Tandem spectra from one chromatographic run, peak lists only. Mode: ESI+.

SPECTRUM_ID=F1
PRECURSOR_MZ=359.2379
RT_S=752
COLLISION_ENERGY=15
m/z & rel_int % \\
359.2379 & 100 \\
296.0627 & 16 \\
273.1521 & 12 \\
301.0697 & 10 \\
316.1549 & 10 \\
351.8937 & 10 \\
247.7590 & 9 \\
280.1569 & 9 \\
211.1061 & 8 \\
244.1720 & 7 \\

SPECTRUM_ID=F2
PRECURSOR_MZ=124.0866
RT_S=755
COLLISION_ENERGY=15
m/z & rel_int % \\
108.0480 & 100 \\

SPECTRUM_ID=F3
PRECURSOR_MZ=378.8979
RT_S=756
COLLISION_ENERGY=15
m/z & rel_int % \\
249.1731 & 100 \\
107.0841 & 90 \\
175.9539 & 86 \\
175.1229 & 81 \\
308.0900 & 81 \\
121.1035 & 69 \\
365.8923 & 69 \\
184.8874 & 62 \\
241.1349 & 55 \\
339.1543 & 55 \\

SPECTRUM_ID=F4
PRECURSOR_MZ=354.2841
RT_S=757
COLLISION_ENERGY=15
m/z & rel_int % \\
242.1918 & 100 \\
303.1298 & 72 \\
268.9975 & 61 \\
211.0943 & 58 \\
174.0665 & 56 \\
230.0790 & 56 \\
103.0770 & 53 \\
266.9954 & 53 \\
269.1214 & 50 \\

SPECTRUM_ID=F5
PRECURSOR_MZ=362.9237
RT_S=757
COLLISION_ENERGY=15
m/z & rel_int % \\
184.1129 & 100 \\
331.8208 & 94 \\
115.0528 & 88 \\
247.1212 & 88 \\
212.9726 & 59 \\
248.9386 & 53 \\
232.1517 & 47 \\
239.0610 & 44 \\

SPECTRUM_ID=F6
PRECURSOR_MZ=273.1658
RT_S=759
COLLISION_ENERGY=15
m/z & rel_int % \\
273.1692 & 100 \\
202.0919 & 60 \\
171.1089 & 56 \\
243.9125 & 47 \\
216.1097 & 36 \\
215.1798 & 35 \\
204.1195 & 33 \\
187.8501 & 32 \\
231.7754 & 29 \\
232.2155 & 29 \\

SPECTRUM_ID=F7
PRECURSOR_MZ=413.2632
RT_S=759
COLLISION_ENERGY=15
m/z & rel_int % \\
371.1636 & 100 \\
181.1049 & 46 \\
297.2735 & 44 \\
349.1671 & 40 \\
299.3467 & 35 \\
371.1575 & 34 \\
281.0720 & 34 \\
301.1637 & 32 \\
377.0076 & 32 \\
243.1627 & 29 \\

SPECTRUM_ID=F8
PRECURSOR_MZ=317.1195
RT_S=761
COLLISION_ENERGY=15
m/z & rel_int % \\
317.1223 & 100 \\
132.9635 & 35 \\
162.1020 & 34 \\
188.1146 & 33 \\
170.0738 & 32 \\
214.9862 & 32 \\
138.0532 & 29 \\
201.1019 & 26 \\
115.0944 & 24 \\
279.0352 & 23 \\

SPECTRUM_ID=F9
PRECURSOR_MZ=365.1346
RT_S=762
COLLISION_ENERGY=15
m/z & rel_int % \\
194.8902 & 100 \\
291.1350 & 63 \\
314.8881 & 59 \\
328.7593 & 58 \\
332.0777 & 56 \\
161.1299 & 50 \\
365.1367 & 47 \\
216.0418 & 38 \\
314.8774 & 36 \\
320.8574 & 35 \\

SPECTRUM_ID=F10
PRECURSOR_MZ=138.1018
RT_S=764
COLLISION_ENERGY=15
m/z & rel_int % \\
122.0408 & 100 \\

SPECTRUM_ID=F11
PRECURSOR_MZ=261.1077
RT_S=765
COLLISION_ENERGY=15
m/z & rel_int % \\
164.1161 & 100 \\
220.1539 & 97 \\
128.0604 & 91 \\
163.0899 & 91 \\
185.1043 & 91 \\
119.0844 & 88 \\
194.0961 & 88 \\
163.1221 & 82 \\
174.1096 & 82 \\
141.0692 & 76 \\

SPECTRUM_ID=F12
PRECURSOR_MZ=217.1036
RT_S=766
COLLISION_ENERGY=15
m/z & rel_int % \\
177.1125 & 100 \\
176.1051 & 87 \\
157.0635 & 80 \\
143.9514 & 71 \\
174.1264 & 67 \\
105.8541 & 64 \\
164.1088 & 64 \\
195.9536 & 64 \\
212.8488 & 64 \\
148.1117 & 62 \\

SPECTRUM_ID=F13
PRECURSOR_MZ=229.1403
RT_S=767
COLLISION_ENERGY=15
m/z & rel_int % \\
229.1418 & 100 \\
174.1246 & 57 \\
121.0769 & 55 \\
175.1228 & 44 \\
189.0701 & 41 \\
213.1212 & 40 \\
145.0898 & 37 \\
158.1005 & 34 \\
132.0669 & 32 \\
137.0748 & 31 \\

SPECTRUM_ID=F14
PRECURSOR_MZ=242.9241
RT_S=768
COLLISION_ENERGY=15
m/z & rel_int % \\
124.0856 & 100 \\
186.1034 & 80 \\
238.2253 & 75 \\
145.0744 & 53 \\
130.0661 & 49 \\
122.0698 & 47 \\
236.0478 & 45 \\
176.0822 & 43 \\
143.0494 & 39 \\
189.0670 & 37 \\

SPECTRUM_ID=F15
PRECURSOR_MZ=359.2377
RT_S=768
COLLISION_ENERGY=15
m/z & rel_int % \\
359.2361 & 100 \\
244.1440 & 14 \\
117.1017 & 10 \\
250.1426 & 10 \\
120.0786 & 9 \\
107.0868 & 8 \\
313.1518 & 7 \\
279.8678 & 6 \\
303.1337 & 6 \\
120.0870 & 6 \\

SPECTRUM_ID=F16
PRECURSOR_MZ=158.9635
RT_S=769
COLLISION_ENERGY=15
m/z & rel_int % \\
146.0766 & 100 \\
121.0752 & 86 \\
135.0939 & 74 \\
146.0718 & 63 \\
144.0540 & 62 \\
143.0624 & 47 \\
108.0626 & 41 \\
132.0766 & 41 \\

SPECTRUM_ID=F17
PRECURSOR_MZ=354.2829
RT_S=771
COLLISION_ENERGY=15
m/z & rel_int % \\
231.9074 & 100 \\
133.0655 & 93 \\
346.1812 & 90 \\
101.0971 & 86 \\
255.8898 & 86 \\
341.2857 & 83 \\
153.8737 & 76 \\
158.9675 & 72 \\
255.1319 & 72 \\
320.2610 & 72 \\

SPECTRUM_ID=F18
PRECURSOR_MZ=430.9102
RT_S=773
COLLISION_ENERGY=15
m/z & rel_int % \\
311.2881 & 100 \\
284.2611 & 43 \\
278.1459 & 42 \\
226.9520 & 29 \\
311.2981 & 26 \\
174.0994 & 20 \\
158.9642 & 16 \\
329.1907 & 14 \\
313.1933 & 13 \\
158.9594 & 12 \\

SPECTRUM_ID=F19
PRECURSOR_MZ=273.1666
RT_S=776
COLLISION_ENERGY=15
m/z & rel_int % \\
273.1662 & 100 \\
137.1041 & 43 \\
230.1342 & 34 \\
159.0914 & 33 \\
147.1037 & 31 \\
176.1452 & 30 \\
115.0546 & 28 \\
190.1293 & 27 \\
255.1490 & 27 \\
180.0821 & 25 \\

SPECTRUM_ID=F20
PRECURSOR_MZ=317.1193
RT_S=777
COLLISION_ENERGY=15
m/z & rel_int % \\
317.1215 & 100 \\
171.0670 & 52 \\
272.8474 & 48 \\
106.0642 & 46 \\
107.0845 & 45 \\
214.1060 & 38 \\
241.1300 & 38 \\
210.0905 & 32 \\
173.1185 & 31 \\
200.1274 & 30 \\

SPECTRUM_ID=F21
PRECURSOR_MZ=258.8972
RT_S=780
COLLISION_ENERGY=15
m/z & rel_int % \\
200.9454 & 100 \\
200.1143 & 88 \\
192.1030 & 79 \\
214.0898 & 77 \\
159.0914 & 65 \\
145.0745 & 63 \\
199.0863 & 58 \\
136.1014 & 56 \\
137.1068 & 56 \\
160.0740 & 53 \\

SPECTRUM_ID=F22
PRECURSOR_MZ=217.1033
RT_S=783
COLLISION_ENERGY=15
m/z & rel_int % \\
217.1005 & 100 \\
162.0897 & 42 \\
205.0886 & 40 \\
136.0981 & 32 \\
159.0911 & 32 \\
161.1156 & 28 \\
105.0413 & 24 \\
199.0962 & 22 \\
134.0947 & 21 \\
148.0882 & 21 \\

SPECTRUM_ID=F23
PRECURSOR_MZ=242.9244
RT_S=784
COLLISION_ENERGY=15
m/z & rel_int % \\
124.0871 & 100 \\
216.1541 & 98 \\
172.1106 & 33 \\
216.1926 & 29 \\
229.1134 & 27 \\
129.0684 & 25 \\
132.0803 & 25 \\
144.0764 & 24 \\
159.1073 & 22 \\
145.0877 & 18 \\

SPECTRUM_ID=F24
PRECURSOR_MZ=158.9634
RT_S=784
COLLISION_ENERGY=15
m/z & rel_int % \\
115.0553 & 100 \\
131.0600 & 83 \\
144.0764 & 75 \\
143.0722 & 55 \\
120.0651 & 38 \\
133.0860 & 38 \\
147.0863 & 38 \\
121.0734 & 35 \\

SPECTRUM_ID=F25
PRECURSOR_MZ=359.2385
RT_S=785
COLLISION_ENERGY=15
m/z & rel_int % \\
359.2373 & 100 \\
313.1952 & 8 \\
186.1303 & 7 \\
328.1641 & 6 \\
344.2564 & 6 \\
327.0762 & 4 \\
224.0269 & 4 \\
258.1031 & 4 \\
310.6740 & 4 \\
328.1244 & 4 \\

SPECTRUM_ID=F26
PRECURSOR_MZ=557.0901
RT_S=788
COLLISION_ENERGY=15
m/z & rel_int % \\
557.0881 & 100 \\
158.9632 & 34 \\
134.9977 & 30 \\
521.6131 & 26 \\
150.9772 & 21 \\
184.8914 & 20 \\
245.8927 & 17 \\
252.9684 & 17 \\
222.0099 & 17 \\
312.1440 & 17 \\

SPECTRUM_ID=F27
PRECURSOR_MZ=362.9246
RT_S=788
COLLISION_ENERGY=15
m/z & rel_int % \\
252.1522 & 100 \\
153.0980 & 96 \\
232.2714 & 79 \\
305.0854 & 62 \\
236.1069 & 59 \\
280.1329 & 55 \\
358.3692 & 52 \\
178.9539 & 48 \\

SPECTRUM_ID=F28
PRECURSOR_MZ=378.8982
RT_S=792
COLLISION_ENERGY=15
m/z & rel_int % \\
312.0830 & 100 \\
253.1425 & 83 \\
135.0939 & 60 \\
135.1194 & 55 \\
151.1225 & 47 \\
107.9654 & 45 \\
337.2130 & 45 \\
107.0117 & 40 \\
279.1189 & 38 \\
230.1354 & 32 \\

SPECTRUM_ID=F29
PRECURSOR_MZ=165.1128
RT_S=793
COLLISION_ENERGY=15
m/z & rel_int % \\
139.1007 & 100 \\
151.1124 & 96 \\
122.0807 & 87 \\
124.0892 & 62 \\
114.0654 & 60 \\
126.0471 & 60 \\
124.0851 & 58 \\
119.0850 & 57 \\
134.0962 & 55 \\
149.0779 & 47 \\

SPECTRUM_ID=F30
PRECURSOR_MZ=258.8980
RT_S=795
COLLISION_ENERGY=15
m/z & rel_int % \\
212.1181 & 100 \\
179.0871 & 100 \\
158.0703 & 93 \\
216.1253 & 93 \\
120.0792 & 90 \\
130.0657 & 83 \\
131.0735 & 83 \\
149.0740 & 79 \\
174.0572 & 76 \\
159.0641 & 70 \\

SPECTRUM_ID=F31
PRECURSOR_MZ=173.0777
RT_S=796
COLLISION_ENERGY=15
m/z & rel_int % \\
146.0686 & 100 \\
157.0897 & 85 \\
136.0991 & 83 \\
159.1024 & 71 \\
135.0912 & 54 \\
145.0839 & 51 \\
158.0600 & 49 \\
158.1194 & 46 \\
135.0866 & 42 \\
168.1286 & 34 \\

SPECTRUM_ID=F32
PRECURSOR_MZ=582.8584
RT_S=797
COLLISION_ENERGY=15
m/z & rel_int % \\
106.9511 & 100 \\
242.9248 & 79 \\
158.9658 & 47 \\
174.9364 & 46 \\
226.9545 & 22 \\
226.9476 & 19 \\
244.9237 & 19 \\
255.2386 & 13 \\
295.7782 & 11 \\
176.9362 & 10 \\

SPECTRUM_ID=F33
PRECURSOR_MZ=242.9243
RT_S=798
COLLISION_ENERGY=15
m/z & rel_int % \\
199.7870 & 100 \\
208.0668 & 86 \\
156.9157 & 76 \\
188.8717 & 68 \\
142.9909 & 65 \\
204.1385 & 59 \\
229.1862 & 59 \\
208.8554 & 58 \\
210.1270 & 55 \\
107.0597 & 54 \\

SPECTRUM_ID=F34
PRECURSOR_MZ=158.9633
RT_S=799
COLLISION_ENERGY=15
m/z & rel_int % \\
145.0619 & 100 \\
133.0745 & 65 \\
110.9901 & 59 \\
156.0791 & 52 \\
144.0455 & 50 \\
118.0611 & 37 \\
131.1306 & 35 \\
152.2013 & 35 \\
121.0887 & 28 \\

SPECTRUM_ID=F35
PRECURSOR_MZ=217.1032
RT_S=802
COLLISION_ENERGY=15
m/z & rel_int % \\
100.9568 & 100 \\
109.0761 & 78 \\
171.9685 & 69 \\
139.0087 & 65 \\
128.0591 & 63 \\
170.0867 & 57 \\
217.0999 & 56 \\
146.0835 & 55 \\
156.0763 & 47 \\
129.0438 & 46 \\

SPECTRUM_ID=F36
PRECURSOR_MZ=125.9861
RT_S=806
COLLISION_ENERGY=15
m/z & rel_int % \\
117.1399 & 100 \\
119.8501 & 93 \\
109.0848 & 64 \\
105.8930 & 54 \\
106.9282 & 54 \\
108.9303 & 54 \\

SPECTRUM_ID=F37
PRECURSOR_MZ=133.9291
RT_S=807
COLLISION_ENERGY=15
m/z & rel_int % \\
121.9555 & 100 \\

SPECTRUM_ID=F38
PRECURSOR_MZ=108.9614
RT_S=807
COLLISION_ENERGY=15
m/z & rel_int % \\
107.8641 & 100 \\

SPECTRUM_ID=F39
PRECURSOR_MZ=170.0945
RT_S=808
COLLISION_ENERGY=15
m/z & rel_int % \\
130.0107 & 100 \\
130.9598 & 83 \\
131.0569 & 68 \\
124.0896 & 59 \\
109.0732 & 49 \\
105.0409 & 46 \\
132.0804 & 39 \\
145.1039 & 37 \\

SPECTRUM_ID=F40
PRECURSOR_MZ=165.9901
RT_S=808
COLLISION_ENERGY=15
m/z & rel_int % \\
141.1786 & 100 \\
124.9667 & 14 \\

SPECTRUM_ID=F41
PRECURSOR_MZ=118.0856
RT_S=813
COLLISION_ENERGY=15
m/z & rel_int % \\
110.0598 & 100 \\
118.0854 & 71 \\

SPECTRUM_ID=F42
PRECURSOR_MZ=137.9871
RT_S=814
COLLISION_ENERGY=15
m/z & rel_int % \\
100.0977 & 100 \\
109.9636 & 57 \\
109.0529 & 46 \\
137.9879 & 33 \\
105.9815 & 32 \\
135.9427 & 25 \\

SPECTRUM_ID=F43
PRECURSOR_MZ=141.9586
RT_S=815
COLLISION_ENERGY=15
m/z & rel_int % \\
116.0817 & 100 \\
116.0489 & 62 \\
139.9908 & 59 \\
102.0560 & 47 \\

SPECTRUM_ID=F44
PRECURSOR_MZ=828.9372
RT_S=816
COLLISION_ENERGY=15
m/z & rel_int % \\
216.9144 & 100 \\
687.3344 & 89 \\
700.0757 & 52 \\
378.0773 & 44 \\
613.3533 & 40 \\
643.1996 & 38 \\
256.2885 & 34 \\
666.3282 & 34 \\
654.9722 & 33 \\
622.8380 & 33 \\

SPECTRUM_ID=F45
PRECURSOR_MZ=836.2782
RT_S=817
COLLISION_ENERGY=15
m/z & rel_int % \\
485.2986 & 100 \\
619.3516 & 62 \\
728.6678 & 53 \\
390.6970 & 41 \\
677.2271 & 37 \\
397.7971 & 35 \\
622.3063 & 33 \\
694.5984 & 29 \\
718.8846 & 27 \\
782.9089 & 27 \\

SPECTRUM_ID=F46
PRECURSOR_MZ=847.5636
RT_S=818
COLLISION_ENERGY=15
m/z & rel_int % \\
236.0612 & 100 \\
426.1819 & 91 \\
105.9523 & 82 \\
487.9482 & 74 \\
182.1447 & 68 \\
482.2306 & 65 \\
491.9385 & 54 \\
781.0668 & 54 \\
510.2762 & 53 \\
739.9857 & 53 \\

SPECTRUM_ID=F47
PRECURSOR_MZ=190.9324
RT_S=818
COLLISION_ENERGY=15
m/z & rel_int % \\
127.1263 & 100 \\
132.9054 & 100 \\
138.9956 & 76 \\
107.0506 & 74 \\
135.0444 & 72 \\
133.9224 & 60 \\

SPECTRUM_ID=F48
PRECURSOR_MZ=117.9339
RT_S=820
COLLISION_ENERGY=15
m/z & rel_int % \\
118.0859 & 100 \\

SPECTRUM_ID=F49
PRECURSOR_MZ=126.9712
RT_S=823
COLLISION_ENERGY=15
m/z & rel_int % \\
105.8363 & 100 \\
109.0435 & 91 \\
120.4249 & 72 \\

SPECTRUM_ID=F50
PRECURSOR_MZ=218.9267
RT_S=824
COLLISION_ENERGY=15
m/z & rel_int % \\
118.9224 & 100 \\
182.8541 & 86 \\
176.8992 & 61 \\
156.9650 & 59 \\
109.9905 & 47 \\
121.9538 & 47 \\
179.9320 & 39 \\
209.8682 & 39 \\
134.1257 & 37 \\
138.9657 & 33 \\

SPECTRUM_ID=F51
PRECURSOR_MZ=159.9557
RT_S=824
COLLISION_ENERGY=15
m/z & rel_int % \\
103.9484 & 100 \\

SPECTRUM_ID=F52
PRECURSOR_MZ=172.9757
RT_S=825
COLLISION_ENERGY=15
m/z & rel_int % \\
135.0029 & 100 \\
113.9642 & 84 \\
132.9306 & 78 \\
115.0564 & 74 \\

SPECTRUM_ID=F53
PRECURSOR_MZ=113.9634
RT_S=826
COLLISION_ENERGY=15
m/z & rel_int % \\
110.5131 & 100 \\
111.9908 & 58 \\
100.0317 & 52 \\

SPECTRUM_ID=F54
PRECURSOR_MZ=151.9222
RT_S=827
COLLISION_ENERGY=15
m/z & rel_int % \\
113.9639 & 100 \\
146.1823 & 44 \\

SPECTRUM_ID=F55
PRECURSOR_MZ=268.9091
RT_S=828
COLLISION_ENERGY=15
m/z & rel_int % \\
260.8244 & 100 \\
148.9242 & 28 \\
132.9040 & 27 \\
128.8901 & 24 \\
152.9126 & 23 \\
245.8923 & 22 \\
139.8652 & 15 \\
167.9320 & 14 \\
156.0408 & 14 \\
210.8787 & 14 \\

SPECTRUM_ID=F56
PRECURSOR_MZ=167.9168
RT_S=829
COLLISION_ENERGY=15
m/z & rel_int % \\
156.0417 & 100 \\
113.9638 & 86 \\
152.0625 & 79 \\
130.9700 & 63 \\
112.9550 & 60 \\
125.9626 & 55 \\
113.1198 & 52 \\
109.0776 & 45 \\
110.9593 & 45 \\
130.9651 & 38 \\

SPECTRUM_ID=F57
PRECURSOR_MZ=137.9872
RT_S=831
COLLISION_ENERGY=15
m/z & rel_int % \\
101.7202 & 100 \\
131.4457 & 71 \\
111.3682 & 57 \\
112.5737 & 52 \\
122.7318 & 48 \\
103.3121 & 47 \\
111.3742 & 45 \\
113.5847 & 45 \\
114.3858 & 45 \\
135.5480 & 45 \\

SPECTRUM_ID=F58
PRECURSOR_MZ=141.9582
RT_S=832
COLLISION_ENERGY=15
m/z & rel_int % \\
102.0530 & 100 \\

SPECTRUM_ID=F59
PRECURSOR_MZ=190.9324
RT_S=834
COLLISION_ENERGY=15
m/z & rel_int % \\
136.0471 & 100 \\
172.9431 & 85 \\
103.9016 & 71 \\
129.8793 & 69 \\
130.9906 & 65 \\
172.0877 & 65 \\
151.1948 & 62 \\
163.1470 & 54 \\
168.8428 & 52 \\
188.1546 & 52 \\

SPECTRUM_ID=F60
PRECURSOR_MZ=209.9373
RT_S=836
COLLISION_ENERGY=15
m/z & rel_int % \\
132.9015 & 100 \\
116.9760 & 59 \\
149.9102 & 44 \\
151.8965 & 39 \\
151.9240 & 39 \\
122.9693 & 29 \\
185.9263 & 27 \\
199.1465 & 27 \\
133.9051 & 27 \\
130.9741 & 23 \\

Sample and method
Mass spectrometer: Waters SYNAPT G2-S
